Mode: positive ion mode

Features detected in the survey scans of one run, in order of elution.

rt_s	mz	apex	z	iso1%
862	576.540	8.1e0	-	-
862	115.967	3.6e1	-	-
862	443.333	1.6e1	-	-
862	101.508	1.4e1	-	-
862	840.497	1.3e1	-	-
862	538.528	1.2e1	-	-
862	898.425	1.1e1	-	-
863	186.988	2.8e1	-	-
863	506.479	1.2e1	-	-
863	578.567	1.1e1	-	-
863	466.429	1.6e1	-	-
863	526.441	1.2e1	-	-
863	702.559	1.0e1	-	-
863	578.194	9.1e0	-	-
864	487.370	1.5e1	-	-
864	554.566	9.1e0	-	-
864	604.579	1.3e1	-	-
864	897.436	1.3e1	-	-
864	562.523	1.2e1	-	-
865	286.917	1.9e1	-	-
865	604.591	1.2e1	-	-
865	494.462	1.1e1	-	-
865	590.581	9.1e0	-	-
865	145.960	2.7e1	-	-
866	243.891	3.9e1	-	-
866	483.283	2.3e1	-	-
866	457.349	9.9e0	-	-
866	101.011	9.1e0	-	-
866	530.484	8.1e0	-	-
867	117.965	1.3e1	-	-
867	537.197	1.5e1	-	-
867	580.586	1.2e1	-	-
867	856.535	1.0e1	-	-
867	536.195	1.0e1	-	-
867	507.261	8.1e0	-	-
868	540.197	2.5e1	-	-
868	113.966	1.6e1	-	-
868	541.545	1.1e1	-	-
868	454.438	1.1e1	-	-
868	185.990	1.0e1	-	-
868	648.639	1.0e1	-	-
868	504.458	9.1e0	-	-
869	483.272	3.3e1	-	-
869	100.960	1.1e1	-	-
869	453.790	1.0e1	-	-
869	468.478	1.2e1	-	-
869	650.657	1.0e1	-	-
870	156.997	1.3e1	-	-
870	538.188	1.1e1	-	-
870	270.603	2.2e1	-	-
870	284.918	2.0e1	1	25
870	622.629	1.3e1	-	-
870	508.502	1.1e1	-	-
870	594.606	1.0e1	-	-
871	112.520	3.7e1	-	-
871	839.506	2.3e1	-	-
871	897.428	1.2e1	-	-
871	518.474	1.1e1	-	-
871	618.606	1.0e1	-	-
872	186.984	3.3e1	-	-
872	114.017	1.4e1	-	-
872	550.529	1.2e1	-	-
872	284.921	2.5e1	-	-
872	560.515	9.1e0	-	-
873	537.196	2.6e1	-	-
873	540.554	1.4e1	-	-
873	182.193	1.4e1	-	-
873	511.227	1.2e1	-	-
873	592.574	1.1e1	-	-
874	483.281	3.2e1	-	-
874	186.986	3.0e1	-	-
874	241.891	2.6e1	-	-
874	492.467	1.8e1	-	-
874	144.982	1.8e1	-	-
874	101.012	1.1e1	-	-
875	541.198	4.8e1	-	-
875	142.992	2.0e1	-	-
875	564.562	1.9e1	-	-
875	568.596	1.7e1	-	-
875	554.564	1.7e1	-	-
875	100.016	1.6e1	-	-
875	271.100	3.7e1	-	-
875	540.200	3.1e1	-	-
875	141.960	2.1e1	-	-
875	145.962	2.0e1	-	-
875	516.464	8.1e0	-	-
876	290.614	2.9e1	-	-
876	1021.459	1.4e1	-	-
876	562.537	1.2e1	-	-
876	580.221	1.1e1	-	-
876	245.886	1.8e1	-	-
876	484.282	1.3e1	-	-
876	534.500	1.2e1	-	-
876	338.339	1.2e1	-	-
877	542.199	2.1e1	-	-
877	685.136	2.0e1	-	-
877	313.277	2.0e1	-	-
877	602.580	9.1e0	-	-
877	518.479	8.1e0	-	-
877	582.602	1.5e1	-	-
877	502.222	1.2e1	1	50
877	604.594	9.1e0	-	-
878	291.611	1.3e1	-	-
878	543.205	1.3e1	-	-
878	840.499	1.2e1	-	-
878	634.625	9.1e0	-	-
878	284.915	1.9e1	-	-
878	552.559	1.8e1	-	-
878	554.559	1.5e1	-	-
878	616.592	9.1e0	-	-
878	560.516	8.9e0	-	-
879	113.015	2.6e1	-	-
879	580.588	2.1e1	-	-
879	270.601	2.0e1	-	-
879	550.531	1.0e1	-	-
879	678.694	9.1e0	-	-
879	965.542	2.3e1	-	-
879	165.996	1.4e1	-	-
879	897.411	1.0e1	-	-
880	646.641	1.3e1	1	31
880	245.882	2.6e1	-	-
880	639.135	2.2e1	-	-
880	117.958	9.1e0	-	-
881	483.275	3.3e1	-	-
881	290.612	2.6e1	-	-
881	115.965	2.2e1	-	-
881	536.193	1.8e1	-	-
881	114.018	1.5e1	-	-
881	100.013	2.2e1	-	-
881	618.610	1.1e1	-	-
881	588.548	1.1e1	-	-
881	638.653	1.0e1	-	-
881	470.489	9.1e0	-	-
882	506.263	2.7e1	-	-
882	508.497	2.0e1	-	-
882	840.517	1.2e1	-	-
883	540.198	2.4e1	-	-
883	524.527	1.9e1	-	-
883	536.203	1.2e1	-	-
883	302.985	2.3e1	-	-
883	520.493	1.6e1	-	-
883	624.649	1.5e1	-	-
883	620.630	1.2e1	-	-
883	291.117	8.1e0	-	-
884	140.998	4.6e1	-	-
884	895.443	1.2e1	-	-
884	662.675	1.2e1	-	-
884	594.604	2.2e1	-	-
884	498.505	1.4e1	-	-
884	644.617	1.3e1	-	-
884	531.393	9.4e0	-	-
884	605.580	8.1e0	-	-
885	621.614	1.0e1	-	-
885	495.474	1.0e1	-	-
885	141.989	4.0e1	-	-
885	522.515	2.2e1	-	-
885	510.504	1.9e1	-	-
886	113.019	3.5e1	-	-
886	145.957	2.9e1	-	-
886	483.287	2.5e1	-	-
886	590.584	1.5e1	-	-
886	484.271	1.2e1	-	-
886	504.460	1.1e1	-	-
886	520.485	2.1e1	-	-
886	244.890	1.4e1	-	-
886	660.640	1.1e1	-	-
886	687.130	9.1e0	-	-
887	526.534	1.5e1	-	-
887	537.206	1.4e1	-	-
887	637.321	1.0e1	-	-
887	467.283	2.5e1	-	-
887	506.476	1.7e1	-	-
887	632.622	1.4e1	-	-
887	149.032	1.0e1	-	-
888	186.986	2.9e1	-	-
888	284.922	2.9e1	-	-
888	302.986	1.8e1	-	-
888	578.571	1.6e1	-	-
888	579.570	1.3e1	-	-
888	506.270	1.2e1	-	-
888	256.920	1.2e1	-	-
888	595.613	1.1e1	-	-
888	157.005	9.4e0	-	-
889	508.493	2.5e1	-	-
889	536.528	2.3e1	-	-
889	518.475	1.2e1	-	-
889	534.510	2.3e1	-	-
889	510.502	2.2e1	-	-
889	593.581	1.1e1	-	-
890	606.600	1.8e1	-	-
890	895.427	1.5e1	-	-
890	498.512	1.2e1	-	-
890	497.494	1.1e1	-	-
890	520.501	1.9e1	-	-
890	609.610	1.1e1	-	-
890	591.570	1.0e1	-	-
890	242.892	9.1e0	-	-
891	541.212	3.9e1	-	-
891	509.480	1.7e1	-	-
891	507.270	2.8e1	-	-
891	158.968	1.5e1	-	-
891	602.573	1.2e1	-	-
891	540.563	1.2e1	-	-
891	623.654	8.3e0	-	-
892	639.135	1.7e1	-	-
892	839.509	1.1e1	-	-
892	494.480	1.8e1	-	-
892	453.787	1.6e1	-	-
892	641.111	8.1e0	-	-
893	594.604	1.7e1	-	-
893	314.283	1.6e1	-	-
893	521.489	1.2e1	-	-
893	644.623	1.1e1	-	-
894	142.995	3.1e1	-	-
894	482.485	2.4e1	-	-
894	650.672	1.5e1	-	-
894	624.653	1.4e1	-	-
894	512.529	1.3e1	-	-
894	100.962	1.2e1	-	-
894	622.651	1.7e1	-	-
894	498.501	1.3e1	-	-
895	505.266	3.7e1	-	-
895	245.887	2.8e1	-	-
895	590.574	2.6e1	-	-
895	536.519	2.3e1	-	-
895	524.523	1.9e1	-	-
895	546.504	1.7e1	-	-
895	598.644	1.0e1	-	-
895	576.555	2.2e1	-	-
895	522.509	2.1e1	-	-
895	618.611	1.7e1	-	-
895	542.571	1.0e1	-	-
896	494.475	1.7e1	-	-
896	608.618	1.6e1	-	-
896	638.661	1.3e1	-	-
896	146.983	1.2e1	-	-
896	480.459	1.5e1	-	-
896	553.558	1.4e1	-	-
897	284.917	4.4e1	-	-
897	604.579	2.5e1	-	-
897	311.269	1.7e1	-	-
897	568.583	1.6e1	-	-
897	466.265	1.6e1	-	-
897	448.264	1.2e1	-	-
897	128.953	8.1e0	-	-
897	165.992	2.8e1	-	-
897	522.516	2.3e1	-	-
897	313.914	1.7e1	-	-
897	492.464	1.5e1	-	-
897	525.529	1.2e1	-	-
897	614.578	1.2e1	-	-
897	103.958	1.2e1	-	-
897	485.481	9.1e0	-	-
897	544.500	8.1e0	-	-
898	286.915	2.4e1	-	-
898	674.656	1.8e1	-	-
898	452.410	1.5e1	-	-
898	632.630	1.5e1	-	-
898	662.653	1.3e1	-	-
898	684.631	1.2e1	-	-
899	241.892	3.5e1	-	-
899	510.512	2.1e1	-	-
899	526.540	1.9e1	-	-
899	101.013	1.9e1	-	-
899	537.520	1.7e1	-	-
899	690.689	1.7e1	-	-
899	558.509	1.1e1	-	-
899	156.996	1.1e1	-	-
899	505.254	2.0e1	-	-
899	244.893	1.9e1	-	-
899	596.630	1.8e1	-	-
899	178.993	1.0e1	-	-
899	565.569	9.1e0	-	-
899	499.508	8.1e0	-	-
899	473.338	8.1e0	-	-
900	101.508	2.4e1	-	-
900	506.471	2.3e1	-	-
900	607.603	1.7e1	-	-
900	676.671	1.4e1	-	-
900	337.174	3.5e1	-	-
900	581.592	1.3e1	-	-
900	438.398	9.1e0	-	-
900	102.090	8.9e0	-	-
901	496.489	2.2e1	-	-
901	574.542	2.0e1	-	-
901	526.530	2.0e1	-	-
901	506.480	2.0e1	-	-
901	511.522	1.2e1	-	-
901	549.519	1.2e1	-	-
901	478.432	9.2e0	-	-
901	554.567	2.7e1	-	-
901	494.475	1.7e1	-	-
901	470.472	1.3e1	-	-
901	102.127	1.2e1	-	-
902	141.960	3.9e1	-	-
902	520.490	3.3e1	-	-
902	532.504	2.1e1	-	-
902	338.349	1.7e1	-	-
902	492.457	1.6e1	-	-
902	480.473	1.6e1	-	-
902	688.675	1.2e1	-	-
902	579.580	1.1e1	-	-
902	113.519	1.1e1	-	-
902	507.279	3.6e1	-	-
902	610.647	2.3e1	-	-
902	302.980	1.6e1	-	-
902	535.514	1.4e1	-	-
902	700.687	1.0e1	-	-
903	568.585	2.0e1	-	-
903	551.531	2.0e1	-	-
903	413.333	1.3e1	-	-
903	611.625	9.1e0	-	-
903	522.513	3.1e1	-	-
903	286.915	2.2e1	-	-
903	636.636	2.0e1	-	-
903	544.498	1.1e1	-	-
903	126.966	1.1e1	-	-
904	606.615	2.7e1	-	-
904	566.581	2.5e1	-	-
904	147.956	1.2e1	-	-
904	282.919	1.2e1	-	-
904	137.970	1.2e1	-	-
904	101.969	1.2e1	-	-
904	561.520	9.1e0	-	-
904	113.968	2.6e1	-	-
904	520.497	2.2e1	1	50
904	484.489	2.0e1	-	-
904	504.458	1.7e1	-	-
904	498.509	1.7e1	-	-
904	125.975	1.4e1	-	-
904	674.683	1.3e1	-	-
904	629.596	1.0e1	-	-
905	100.960	1.9e1	-	-
905	483.480	9.1e0	-	-
905	620.623	2.8e1	-	-
905	596.628	2.2e1	-	-
905	623.624	1.5e1	-	-
905	556.591	1.3e1	-	-
905	302.898	1.2e1	-	-
906	144.986	4.7e1	-	-
906	592.580	4.0e1	-	-
906	524.517	3.1e1	-	-
906	158.994	2.2e1	-	-
906	563.534	1.9e1	-	-
906	287.912	9.1e0	-	-
906	712.668	8.1e0	-	-
907	507.274	3.4e1	-	-
907	536.517	3.2e1	-	-
907	560.523	2.6e1	-	-
907	636.657	2.3e1	-	-
907	604.593	2.2e1	1	59
907	593.593	1.8e1	-	-
907	465.262	1.5e1	-	-
907	109.523	1.3e1	-	-
907	145.963	4.6e1	-	-
907	534.509	3.4e1	-	-
907	580.583	2.8e1	-	-
907	620.611	2.8e1	-	-
907	100.963	2.3e1	-	-
907	588.552	2.0e1	-	-
907	485.296	1.6e1	-	-
907	137.967	1.1e1	-	-
907	187.995	1.0e1	-	-
908	618.610	2.4e1	-	-
908	512.526	2.0e1	-	-
908	509.498	2.0e1	-	-
908	674.647	1.4e1	-	-
908	715.202	1.1e1	-	-
908	510.511	3.2e1	-	-
908	576.560	3.0e1	-	-
908	554.581	2.2e1	-	-
908	102.510	1.2e1	-	-
908	541.559	1.0e1	-	-
908	172.993	8.1e0	-	-
909	608.620	2.6e1	-	-
909	648.646	2.5e1	-	-
909	624.652	2.0e1	-	-
909	674.678	1.6e1	-	-
909	497.513	1.2e1	-	-
909	533.486	1.0e1	-	-
909	897.453	8.9e0	-	-
909	338.347	2.6e1	-	-
909	313.917	2.4e1	-	-
909	656.629	1.4e1	-	-
909	354.928	1.2e1	-	-
910	158.975	3.1e1	-	-
910	540.547	2.9e1	-	-
910	678.689	1.6e1	-	-
910	165.995	4.1e1	-	-
910	101.510	3.6e1	-	-
910	606.603	3.3e1	1	49
910	520.492	2.7e1	-	-
910	100.961	2.4e1	-	-
910	523.509	1.6e1	-	-
910	607.624	1.4e1	-	-
910	595.606	1.4e1	-	-
910	131.536	1.0e1	-	-
910	514.536	9.8e0	-	-
910	112.975	8.3e0	-	-
911	506.476	2.4e1	-	-
